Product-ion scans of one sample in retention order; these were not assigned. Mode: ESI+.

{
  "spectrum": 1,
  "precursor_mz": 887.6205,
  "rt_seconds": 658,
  "peaks": [[191.101, 8], [197.966, 7], [218.933, 7], [226.951, 17], [239.173, 10], [242.928, 7], [265.957, 10], [273.180, 8], [282.057, 8], [331.200, 8], [345.103, 9], [424.905, 7], [431.933, 7], [455.314, 100], [456.315, 38], [456.375, 8], [457.316, 7], [458.287, 7], [470.291, 7], [494.564, 9], [524.317, 7], [528.363, 8], [548.703, 7], [580.902, 7], [584.876, 8], [589.395, 7], [592.811, 8], [629.398, 7], [644.426, 9], [657.440, 7], [717.757, 9], [770.853, 10], [816.545, 10], [870.560, 8], [871.077, 9], [884.942, 8]]
}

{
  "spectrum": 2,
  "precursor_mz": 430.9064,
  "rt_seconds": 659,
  "peaks": [[90.980, 7], [149.025, 10], [158.964, 29], [160.972, 6], [165.089, 7], [184.894, 6], [206.087, 8], [221.142, 6], [226.951, 100], [227.955, 19], [228.958, 7], [261.079, 7], [263.148, 7], [265.978, 8], [293.165, 8], [294.945, 5], [297.141, 7], [307.184, 6], [318.861, 9], [320.863, 11], [365.111, 6], [371.225, 7], [415.245, 6], [417.247, 7], [427.284, 6], [429.168, 11], [429.274, 11], [429.320, 44]]
}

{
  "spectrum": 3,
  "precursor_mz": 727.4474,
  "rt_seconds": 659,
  "peaks": [[175.139, 6], [189.131, 8], [226.950, 8], [243.943, 7], [252.872, 8], [291.236, 6], [316.229, 7], [319.127, 7], [320.860, 15], [362.920, 7], [382.304, 7], [398.923, 7], [465.328, 10], [488.383, 7], [504.354, 7], [546.761, 6], [569.385, 7], [590.807, 7], [592.812, 8], [657.367, 7], [658.355, 7], [660.803, 7], [679.457, 10], [702.151, 8], [713.982, 7], [720.485, 7], [723.324, 7], [724.519, 8], [724.974, 8], [725.034, 7], [725.244, 19], [725.344, 8], [725.416, 10], [725.466, 18], [725.724, 8], [727.458, 100]]
}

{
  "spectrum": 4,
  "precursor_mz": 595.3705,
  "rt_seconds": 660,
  "peaks": [[155.070, 6], [156.987, 7], [174.100, 6], [184.972, 7], [200.951, 6], [223.087, 8], [226.952, 14], [227.962, 6], [252.875, 15], [253.073, 11], [266.838, 7], [272.158, 8], [318.868, 7], [320.864, 14], [321.863, 6], [322.870, 7], [340.350, 7], [362.928, 11], [363.944, 8], [392.895, 8], [430.910, 8], [458.940, 7], [477.731, 6], [492.558, 9], [494.560, 7], [509.274, 8], [523.630, 6], [525.285, 19], [526.281, 7], [533.329, 7], [557.611, 8], [568.473, 6], [575.437, 6], [578.468, 8], [593.365, 13], [595.379, 100]]
}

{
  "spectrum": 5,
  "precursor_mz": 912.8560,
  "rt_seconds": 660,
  "peaks": [[104.081, 6], [118.938, 5], [129.991, 7], [159.966, 5], [226.954, 20], [265.961, 4], [266.182, 5], [294.198, 6], [324.988, 6], [336.927, 7], [344.124, 5], [358.192, 5], [362.926, 8], [430.910, 7], [444.931, 5], [447.849, 5], [480.550, 6], [481.548, 9], [494.565, 100], [495.569, 37], [496.574, 14], [497.583, 6], [498.897, 4], [522.592, 5], [540.890, 5], [563.865, 5], [566.878, 5], [768.965, 5], [772.490, 5], [779.513, 4], [813.031, 5], [848.655, 5], [848.707, 5], [859.707, 5], [910.616, 8], [910.956, 6]]
}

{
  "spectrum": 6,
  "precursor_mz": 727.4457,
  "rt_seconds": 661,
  "peaks": [[134.999, 24], [137.107, 28], [150.126, 25], [158.963, 45], [165.012, 24], [173.075, 26], [222.149, 23], [226.952, 100], [236.987, 26], [252.876, 54], [282.194, 29], [401.942, 30], [407.262, 26], [417.776, 32], [420.779, 22], [432.277, 23], [494.565, 25], [524.827, 33], [525.828, 42], [562.373, 23], [570.373, 23], [578.847, 27], [579.373, 23], [592.821, 35], [593.801, 23], [614.380, 28], [657.357, 27], [692.083, 22], [711.979, 31], [713.472, 28], [713.972, 31], [724.364, 23], [724.985, 29], [725.229, 24], [725.420, 24], [725.472, 27]]
}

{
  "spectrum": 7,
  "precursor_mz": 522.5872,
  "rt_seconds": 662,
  "peaks": [[133.091, 28], [152.157, 22], [164.152, 23], [184.893, 21], [221.143, 21], [242.274, 23], [252.879, 26], [260.888, 23], [265.968, 27], [270.310, 31], [272.118, 23], [272.312, 27], [320.863, 82], [358.045, 21], [388.854, 61], [441.311, 23], [441.374, 24], [453.249, 40], [455.316, 100], [456.311, 42], [457.321, 23], [503.291, 26], [503.304, 25], [505.334, 23], [507.430, 27], [519.235, 31], [519.291, 24], [519.364, 22], [519.503, 35], [519.581, 23], [519.849, 34], [520.243, 22], [520.332, 27], [520.582, 79], [520.697, 30], [520.874, 36]]
}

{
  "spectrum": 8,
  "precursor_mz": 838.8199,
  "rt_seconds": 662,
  "peaks": [[173.096, 9], [173.133, 10], [189.019, 9], [212.131, 10], [223.135, 10], [226.858, 9], [226.953, 100], [271.079, 10], [290.801, 10], [300.993, 10], [353.222, 9], [362.923, 20], [397.251, 9], [430.918, 34], [437.144, 9], [482.323, 10], [487.091, 9], [494.559, 14], [563.842, 11], [566.883, 22], [567.919, 10], [585.064, 9], [609.319, 10], [660.800, 12], [702.859, 37], [739.982, 9], [751.258, 10], [767.548, 12], [770.831, 10], [771.488, 10], [824.610, 9], [824.799, 11], [834.797, 10], [835.612, 11], [835.825, 10], [836.391, 10]]
}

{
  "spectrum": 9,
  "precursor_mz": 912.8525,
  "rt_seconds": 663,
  "peaks": [[158.968, 13], [163.085, 5], [165.017, 5], [226.951, 21], [265.960, 6], [267.968, 7], [270.977, 6], [294.940, 9], [298.970, 7], [301.186, 12], [320.861, 5], [329.189, 5], [333.206, 6], [427.856, 6], [431.921, 6], [433.270, 6], [469.913, 9], [477.510, 6], [479.408, 11], [494.370, 6], [494.565, 100], [494.985, 6], [495.568, 60], [496.565, 15], [497.832, 5], [498.827, 5], [498.903, 8], [506.332, 6], [596.039, 5], [704.886, 6], [840.852, 7], [849.659, 9], [910.291, 6], [910.642, 7], [910.929, 7], [911.296, 7]]
}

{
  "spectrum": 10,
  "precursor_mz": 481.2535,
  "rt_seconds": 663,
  "peaks": [[180.155, 6], [183.187, 5], [222.019, 5], [228.269, 5], [243.937, 5], [255.151, 5], [262.851, 6], [275.164, 5], [276.152, 8], [284.301, 5], [291.229, 7], [291.888, 6], [307.136, 6], [315.158, 5], [345.906, 5], [367.388, 5], [415.242, 6], [426.285, 5], [441.295, 34], [442.300, 13], [443.296, 4], [450.245, 6], [450.917, 7], [462.451, 8], [478.232, 5], [478.284, 6], [479.232, 7], [481.261, 100]]
}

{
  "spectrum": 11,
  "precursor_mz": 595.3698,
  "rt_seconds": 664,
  "peaks": [[95.084, 40], [158.966, 100], [171.059, 38], [184.890, 63], [199.054, 38], [199.093, 50], [226.949, 80], [252.876, 66], [253.869, 41], [254.878, 40], [257.273, 45], [258.888, 43], [282.337, 43], [283.322, 47], [294.943, 68], [323.870, 49], [331.167, 38], [354.892, 42], [355.166, 40], [362.926, 79], [388.850, 74], [430.899, 50], [455.318, 39], [456.837, 44], [457.306, 42], [511.275, 39], [517.518, 45], [525.289, 54], [526.288, 77], [529.370, 44], [543.462, 52], [547.268, 57], [577.860, 42], [592.412, 59], [593.141, 56], [593.262, 49]]
}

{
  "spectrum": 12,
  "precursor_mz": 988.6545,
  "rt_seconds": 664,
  "peaks": [[184.888, 4], [219.137, 5], [226.949, 12], [227.956, 6], [243.944, 5], [259.166, 4], [262.893, 4], [268.108, 4], [285.104, 4], [302.192, 4], [306.900, 4], [342.221, 14], [344.216, 7], [388.861, 8], [401.268, 5], [430.922, 5], [431.946, 4], [452.240, 4], [494.564, 12], [495.563, 5], [618.263, 4], [618.347, 5], [709.382, 100], [710.381, 35], [711.375, 41], [712.385, 19], [712.526, 5], [726.824, 4], [751.525, 4], [755.464, 4], [855.887, 4], [880.691, 4], [902.405, 4], [902.812, 4], [973.155, 4], [983.819, 4]]
}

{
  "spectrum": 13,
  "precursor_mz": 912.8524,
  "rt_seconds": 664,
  "peaks": [[127.040, 4], [158.963, 5], [209.044, 4], [226.951, 14], [227.956, 4], [232.134, 4], [265.965, 6], [268.966, 5], [282.171, 5], [297.174, 5], [299.210, 5], [310.967, 5], [320.847, 4], [379.286, 5], [379.926, 4], [404.914, 4], [430.912, 5], [433.241, 4], [437.152, 5], [447.900, 4], [479.734, 4], [480.543, 6], [481.558, 6], [483.049, 5], [494.566, 100], [495.568, 31], [496.571, 18], [622.407, 4], [635.886, 4], [673.878, 5], [707.477, 4], [766.506, 4], [837.571, 4], [910.272, 4], [910.598, 5], [910.968, 4]]
}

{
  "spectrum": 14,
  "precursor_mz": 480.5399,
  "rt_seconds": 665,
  "peaks": [[149.026, 8], [184.890, 14], [226.954, 9], [228.266, 9], [261.144, 10], [266.283, 9], [268.303, 15], [270.329, 10], [277.261, 8], [298.350, 11], [315.158, 9], [322.868, 11], [333.024, 9], [339.213, 10], [370.818, 10], [393.199, 9], [408.311, 9], [411.232, 9], [412.213, 9], [413.726, 12], [430.049, 9], [433.328, 10], [440.960, 11], [441.296, 100], [442.296, 22], [443.299, 9], [443.752, 11], [446.275, 12], [452.240, 9], [471.984, 9], [477.305, 12], [477.400, 10], [478.290, 9], [478.499, 12], [478.545, 9]]
}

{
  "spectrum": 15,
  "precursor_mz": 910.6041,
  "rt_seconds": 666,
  "peaks": [[157.102, 6], [158.964, 13], [226.952, 26], [265.958, 12], [282.191, 7], [346.236, 5], [362.928, 15], [364.943, 5], [430.914, 19], [431.928, 5], [441.295, 8], [442.302, 5], [481.562, 5], [494.564, 100], [495.566, 35], [496.575, 12], [540.913, 5], [541.839, 5], [561.887, 6], [562.241, 5], [566.922, 6], [605.404, 5], [625.007, 6], [669.380, 5], [702.851, 8], [737.503, 6], [770.844, 9], [772.854, 10], [800.312, 7], [838.833, 5], [872.852, 5], [906.563, 7], [906.813, 6], [907.651, 8], [908.370, 5], [910.609, 11]]
}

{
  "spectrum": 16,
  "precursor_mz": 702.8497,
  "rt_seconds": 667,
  "peaks": [[149.036, 9], [158.963, 15], [184.893, 9], [189.090, 10], [197.978, 8], [215.150, 9], [226.953, 100], [227.951, 8], [247.052, 8], [271.081, 11], [289.100, 23], [294.941, 10], [345.161, 22], [346.170, 13], [362.927, 28], [394.898, 8], [401.226, 10], [402.233, 9], [423.819, 8], [429.954, 9], [430.913, 47], [461.296, 10], [464.349, 11], [480.332, 8], [548.344, 9], [566.884, 25], [568.889, 10], [688.448, 8], [688.944, 9], [688.981, 14], [699.480, 8], [699.649, 8], [699.739, 11], [700.383, 9], [700.535, 13], [700.593, 19]]
}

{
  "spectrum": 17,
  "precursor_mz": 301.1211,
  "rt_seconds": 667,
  "peaks": [[162.991, 72], [184.889, 91], [225.072, 86], [231.092, 81], [252.881, 98], [258.283, 84], [283.134, 68], [283.181, 49], [299.117, 63], [299.175, 63], [299.228, 100]]
}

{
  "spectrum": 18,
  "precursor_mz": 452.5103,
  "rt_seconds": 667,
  "peaks": [[126.151, 51], [178.987, 57], [199.082, 75], [200.861, 54], [214.257, 71], [214.958, 70], [226.951, 62], [227.131, 74], [228.958, 81], [254.290, 100], [259.077, 72], [315.150, 59], [389.714, 51], [408.416, 74], [409.120, 58], [411.398, 58], [419.747, 57], [449.289, 64], [450.513, 94]]
}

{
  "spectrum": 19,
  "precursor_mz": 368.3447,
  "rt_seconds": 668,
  "peaks": [[184.894, 11], [188.994, 10], [231.098, 9], [232.972, 11], [233.775, 13], [252.878, 15], [253.878, 7], [282.241, 10], [282.317, 57], [283.318, 30], [284.301, 12], [298.313, 9], [300.196, 8], [301.173, 9], [308.334, 14], [309.334, 7], [320.868, 7], [326.296, 7], [326.340, 57], [327.346, 12], [352.361, 17], [353.271, 9], [358.848, 11], [366.371, 7], [368.350, 100]]
}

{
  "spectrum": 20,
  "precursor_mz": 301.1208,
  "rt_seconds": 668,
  "peaks": [[129.986, 59], [133.081, 43], [172.094, 57], [178.987, 69], [184.886, 100], [185.888, 47], [217.199, 60], [232.987, 59], [252.876, 35], [258.270, 49], [277.218, 45], [299.138, 71], [299.192, 66]]
}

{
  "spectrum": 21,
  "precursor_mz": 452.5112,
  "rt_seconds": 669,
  "peaks": [[123.118, 9], [144.072, 10], [176.033, 10], [184.888, 10], [264.930, 9], [275.164, 9], [281.195, 12], [285.800, 8], [291.701, 10], [311.223, 9], [320.859, 7], [322.257, 8], [329.150, 11], [381.130, 10], [382.417, 13], [393.235, 12], [409.261, 9], [419.258, 11], [437.369, 14], [449.287, 10], [450.139, 9], [450.236, 12], [450.280, 7], [450.492, 18], [452.515, 100]]
}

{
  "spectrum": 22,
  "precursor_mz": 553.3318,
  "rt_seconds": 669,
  "peaks": [[126.099, 3], [133.983, 4], [165.099, 3], [199.098, 3], [216.924, 3], [235.050, 5], [251.963, 3], [265.786, 4], [283.262, 3], [301.206, 5], [309.117, 3], [331.178, 3], [352.885, 3], [385.156, 3], [441.218, 9], [442.216, 3], [465.225, 3], [466.513, 3], [477.331, 3], [481.895, 3], [482.004, 3], [482.265, 5], [487.309, 3], [495.902, 3], [497.278, 100], [498.281, 38], [499.285, 12], [511.401, 3], [518.347, 3], [519.348, 3], [549.604, 3], [550.579, 3], [550.629, 7], [551.355, 27], [551.627, 6], [551.825, 4]]
}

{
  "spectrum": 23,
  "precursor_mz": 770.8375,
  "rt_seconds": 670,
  "peaks": [[122.094, 22], [158.965, 18], [171.974, 9], [197.969, 9], [216.174, 11], [226.951, 100], [265.964, 15], [294.062, 10], [302.213, 10], [304.199, 10], [345.159, 11], [362.927, 12], [364.275, 9], [375.239, 11], [385.018, 11], [401.931, 8], [417.044, 11], [428.972, 9], [430.913, 31], [455.255, 10], [455.433, 9], [457.253, 9], [469.918, 9], [479.264, 10], [498.900, 26], [507.282, 9], [554.406, 11], [562.595, 11], [566.888, 17], [630.382, 9], [634.883, 9], [692.450, 9], [750.756, 12], [753.469, 10], [767.492, 9], [768.452, 9]]
}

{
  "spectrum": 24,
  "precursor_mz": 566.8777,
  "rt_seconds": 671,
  "peaks": [[90.982, 15], [130.993, 18], [158.961, 93], [184.885, 15], [184.904, 17], [218.945, 16], [226.238, 20], [226.951, 100], [227.961, 31], [239.146, 17], [269.152, 20], [276.860, 16], [282.323, 24], [284.331, 18], [285.295, 15], [294.937, 39], [295.935, 30], [295.969, 16], [317.058, 17], [349.182, 18], [362.923, 95], [363.924, 25], [364.875, 15], [408.182, 15], [430.911, 89], [431.911, 15], [463.265, 19], [473.343, 20], [499.917, 15], [510.552, 20], [524.491, 16], [525.207, 19], [563.591, 16], [564.359, 17], [564.609, 20], [565.291, 19]]
}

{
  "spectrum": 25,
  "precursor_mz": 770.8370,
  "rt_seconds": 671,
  "peaks": [[117.089, 9], [122.098, 25], [158.962, 36], [226.953, 100], [243.157, 10], [265.968, 14], [273.193, 12], [301.207, 9], [355.218, 11], [362.927, 42], [371.251, 9], [384.748, 13], [388.097, 11], [417.016, 13], [430.914, 26], [437.158, 9], [440.325, 9], [459.264, 9], [469.929, 11], [479.996, 13], [481.798, 10], [485.896, 9], [494.574, 10], [498.905, 38], [533.360, 10], [541.149, 9], [562.363, 16], [566.892, 23], [576.865, 11], [605.913, 9], [634.874, 14], [635.735, 11], [664.440, 10], [703.544, 9], [767.430, 10], [767.545, 9]]
}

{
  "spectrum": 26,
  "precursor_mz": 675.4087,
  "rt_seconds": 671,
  "peaks": [[129.990, 50], [175.021, 48], [197.972, 71], [226.951, 63], [237.162, 54], [264.169, 44], [265.959, 56], [266.962, 72], [268.167, 46], [275.187, 45], [284.835, 45], [290.794, 58], [347.132, 45], [361.359, 47], [362.928, 100], [363.933, 66], [371.140, 44], [389.255, 52], [401.934, 55], [406.840, 46], [419.169, 43], [431.999, 52], [437.152, 80], [437.256, 50], [469.922, 53], [469.940, 89], [472.906, 67], [507.358, 55], [536.879, 45], [540.899, 53], [555.381, 52], [606.242, 44], [640.365, 44], [651.875, 60], [654.446, 84], [661.455, 56]]
}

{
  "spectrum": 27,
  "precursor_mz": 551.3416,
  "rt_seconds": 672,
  "peaks": [[133.093, 30], [185.080, 28], [199.090, 27], [218.195, 28], [226.954, 24], [243.120, 24], [252.871, 24], [264.933, 23], [267.284, 25], [268.307, 23], [282.308, 24], [291.219, 23], [295.223, 23], [296.164, 23], [297.183, 38], [301.204, 27], [305.147, 26], [334.133, 25], [349.994, 27], [350.806, 23], [363.249, 23], [368.354, 28], [417.975, 24], [420.265, 27], [445.145, 25], [481.263, 100], [485.870, 25], [488.101, 25], [497.271, 41], [498.281, 23], [503.250, 30], [510.937, 29], [513.274, 24], [519.330, 35], [548.569, 54], [549.316, 56]]
}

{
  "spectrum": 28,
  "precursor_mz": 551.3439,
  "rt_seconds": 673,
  "peaks": [[194.101, 18], [233.087, 17], [243.946, 17], [254.295, 17], [267.284, 17], [282.312, 16], [297.182, 36], [298.347, 17], [301.219, 21], [312.133, 16], [321.061, 19], [336.159, 17], [342.137, 19], [380.912, 21], [401.275, 23], [422.660, 18], [431.862, 17], [448.262, 16], [464.516, 21], [477.279, 18], [481.261, 100], [497.276, 22], [503.243, 27], [508.277, 16], [509.858, 16], [533.587, 18], [534.474, 20], [548.516, 16], [548.570, 45], [548.862, 16], [549.244, 27], [549.308, 20], [549.329, 18], [549.391, 17], [549.584, 17], [549.715, 23]]
}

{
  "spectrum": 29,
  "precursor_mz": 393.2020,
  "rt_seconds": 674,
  "peaks": [[149.028, 18], [156.068, 22], [158.963, 100], [189.084, 25], [197.974, 31], [226.952, 71], [256.963, 25], [257.049, 31], [303.890, 19], [306.888, 25], [325.222, 26], [327.224, 39], [336.411, 21], [346.795, 20], [350.333, 20], [350.870, 13], [362.192, 25], [376.269, 23], [390.265, 25], [391.161, 33], [391.207, 49], [391.262, 22], [391.294, 28]]
}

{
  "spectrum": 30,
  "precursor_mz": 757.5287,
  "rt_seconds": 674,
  "peaks": [[158.965, 12], [170.012, 7], [179.115, 8], [206.144, 7], [213.196, 7], [226.955, 18], [251.180, 7], [265.958, 7], [273.173, 8], [299.699, 10], [321.864, 7], [379.197, 7], [383.909, 9], [430.899, 7], [434.294, 8], [446.279, 7], [451.978, 10], [467.363, 7], [486.923, 7], [488.875, 8], [498.964, 7], [580.048, 7], [625.753, 8], [633.427, 7], [678.452, 8], [689.391, 9], [696.349, 13], [697.350, 9], [711.378, 22], [712.382, 85], [713.383, 100], [714.390, 11], [724.979, 7], [754.573, 9], [755.448, 14], [755.812, 7]]
}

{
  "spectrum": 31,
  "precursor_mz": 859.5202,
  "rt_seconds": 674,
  "peaks": [[221.153, 22], [226.952, 100], [242.934, 26], [288.197, 24], [357.224, 24], [361.234, 22], [362.926, 22], [388.858, 30], [411.955, 22], [430.907, 22], [432.930, 26], [438.508, 68], [441.299, 46], [442.297, 34], [453.028, 26], [456.840, 29], [470.330, 25], [498.827, 31], [524.825, 25], [536.022, 22], [536.340, 23], [555.362, 26], [570.140, 38], [572.985, 22], [695.463, 25], [709.431, 23], [719.847, 25], [743.960, 28], [745.807, 23], [767.519, 32], [777.832, 26], [781.511, 24], [823.805, 22], [827.790, 25], [856.554, 30], [857.887, 25]]
}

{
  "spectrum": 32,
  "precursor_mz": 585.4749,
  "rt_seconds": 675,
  "peaks": [[129.984, 27], [170.053, 38], [179.056, 28], [217.196, 39], [226.952, 86], [235.205, 29], [243.940, 34], [277.102, 25], [283.325, 27], [318.203, 25], [380.913, 25], [386.233, 27], [419.213, 29], [425.488, 27], [430.913, 29], [431.184, 50], [448.898, 31], [457.282, 27], [481.086, 26], [497.197, 26], [514.863, 25], [515.916, 27], [519.262, 27], [519.752, 34], [520.546, 28], [526.293, 32], [537.589, 30], [541.437, 33], [547.990, 33], [555.376, 32], [563.955, 28], [582.376, 40], [582.433, 26], [583.338, 100], [583.384, 42], [583.894, 37]]
}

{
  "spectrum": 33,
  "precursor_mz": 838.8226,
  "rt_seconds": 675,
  "peaks": [[158.964, 24], [226.951, 100], [228.970, 12], [265.962, 12], [274.919, 9], [292.191, 9], [294.950, 11], [298.017, 9], [361.745, 9], [362.925, 19], [367.747, 10], [430.911, 32], [431.929, 13], [438.495, 15], [441.315, 11], [482.817, 10], [499.907, 9], [541.348, 11], [566.890, 33], [598.791, 10], [605.369, 11], [620.387, 9], [634.880, 20], [656.767, 10], [702.863, 17], [703.190, 9], [703.861, 10], [753.758, 10], [767.414, 9], [774.571, 10], [824.071, 10], [824.308, 12], [824.557, 10], [835.283, 20], [836.816, 10], [837.156, 9]]
}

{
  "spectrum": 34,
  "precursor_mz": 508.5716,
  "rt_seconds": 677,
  "peaks": [[171.091, 22], [214.119, 24], [216.098, 44], [232.131, 27], [256.295, 25], [257.311, 26], [265.228, 29], [265.961, 28], [271.314, 26], [284.331, 28], [306.913, 28], [307.980, 24], [352.799, 25], [356.427, 25], [372.968, 23], [373.214, 24], [388.846, 23], [416.394, 24], [437.152, 27], [437.237, 53], [438.236, 25], [439.039, 23], [441.298, 79], [442.296, 22], [447.778, 22], [459.227, 23], [469.323, 100], [470.328, 45], [503.081, 24], [506.476, 23], [506.557, 65]]
}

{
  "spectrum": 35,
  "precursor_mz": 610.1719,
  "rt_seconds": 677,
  "peaks": [[111.116, 11], [141.942, 11], [147.066, 32], [149.043, 18], [158.962, 13], [166.868, 11], [191.143, 11], [200.957, 12], [208.943, 12], [221.085, 56], [226.951, 10], [250.081, 10], [267.000, 50], [268.003, 15], [269.003, 18], [281.051, 25], [282.051, 14], [282.318, 17], [283.259, 15], [284.284, 13], [285.009, 14], [291.215, 11], [299.055, 22], [326.973, 26], [349.733, 10], [355.070, 100], [356.069, 34], [357.074, 26], [373.096, 11], [400.986, 22], [401.988, 17], [402.984, 19], [433.332, 11], [527.261, 12], [577.137, 15], [608.663, 25]]
}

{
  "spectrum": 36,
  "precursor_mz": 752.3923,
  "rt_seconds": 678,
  "peaks": [[226.952, 3], [244.170, 1], [315.048, 2], [404.275, 1], [430.914, 1], [447.150, 2], [447.919, 1], [453.799, 1], [593.394, 2], [613.413, 1], [631.436, 2], [651.430, 2], [653.316, 2], [656.315, 2], [683.427, 2], [693.355, 5], [694.357, 4], [695.348, 5], [696.352, 2], [709.045, 1], [709.098, 1], [709.381, 100], [710.383, 58], [711.380, 59], [711.512, 2], [712.385, 22], [713.381, 6], [714.389, 2], [738.515, 2], [739.911, 2], [748.851, 2], [749.483, 2], [750.502, 3], [750.547, 2], [750.752, 4], [752.403, 1]]
}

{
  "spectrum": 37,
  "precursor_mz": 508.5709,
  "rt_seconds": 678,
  "peaks": [[87.085, 42], [126.054, 50], [127.037, 36], [135.026, 40], [150.082, 49], [170.113, 56], [184.893, 54], [196.133, 41], [244.133, 40], [255.288, 37], [270.318, 63], [276.933, 45], [301.172, 49], [326.332, 36], [330.809, 37], [370.906, 41], [371.159, 42], [379.286, 44], [403.407, 37], [414.791, 41], [437.230, 58], [439.149, 42], [439.344, 42], [441.292, 100], [442.292, 36], [444.881, 39], [445.452, 36], [457.674, 35], [465.388, 44], [466.496, 47], [469.331, 93], [471.362, 40], [487.811, 49], [505.470, 35], [506.314, 42], [506.559, 67]]
}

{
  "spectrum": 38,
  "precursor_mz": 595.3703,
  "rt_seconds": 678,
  "peaks": [[158.964, 94], [184.887, 35], [188.062, 32], [226.951, 90], [235.207, 28], [252.882, 52], [253.064, 36], [254.278, 35], [268.966, 29], [294.942, 51], [303.079, 33], [319.220, 35], [320.866, 29], [346.173, 35], [347.165, 32], [369.228, 45], [388.852, 42], [407.238, 38], [430.923, 33], [456.841, 62], [459.908, 31], [472.447, 28], [492.550, 31], [495.423, 39], [524.824, 65], [525.285, 100], [525.348, 31], [526.287, 74], [527.952, 28], [528.894, 31], [532.346, 33], [547.296, 31], [558.086, 30], [592.879, 40], [593.370, 31], [593.422, 31]]
}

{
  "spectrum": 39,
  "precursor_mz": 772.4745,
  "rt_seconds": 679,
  "peaks": [[153.094, 18], [158.820, 12], [158.965, 40], [175.134, 13], [178.102, 13], [201.149, 15], [214.133, 13], [226.952, 100], [227.218, 13], [235.137, 14], [265.965, 13], [281.846, 14], [292.909, 15], [301.179, 16], [349.190, 13], [362.925, 36], [363.955, 16], [425.262, 12], [430.910, 58], [453.299, 13], [469.923, 15], [494.563, 24], [497.654, 15], [498.902, 33], [511.351, 14], [534.360, 13], [566.888, 32], [567.917, 13], [590.391, 14], [634.879, 23], [636.905, 13], [702.850, 13], [724.483, 13], [750.484, 15], [761.730, 18], [770.839, 16]]
}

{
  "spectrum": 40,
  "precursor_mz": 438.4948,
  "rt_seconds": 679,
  "peaks": [[127.145, 42], [130.036, 40], [135.010, 39], [162.057, 40], [165.017, 39], [173.075, 43], [214.246, 40], [215.256, 39], [218.924, 41], [225.036, 39], [230.062, 39], [231.789, 41], [254.922, 53], [265.962, 49], [269.073, 50], [286.311, 41], [301.175, 64], [317.125, 40], [320.870, 41], [321.870, 50], [336.188, 43], [347.986, 40], [371.161, 51], [372.165, 39], [372.311, 45], [378.899, 50], [384.397, 39], [396.363, 41], [433.127, 43], [435.267, 45], [435.295, 100], [436.054, 48]]
}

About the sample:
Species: Cyanobacteria
Mass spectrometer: maXis
Preparation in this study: Cyanobacterial extracts fractionated in 96-well plates, analyzed by LC-ESI-qToF MS/MS on a maXis instrument.
This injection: method: LC-ESI-qToF MS/MS, maXis
Study: Cyanobacteria
Repository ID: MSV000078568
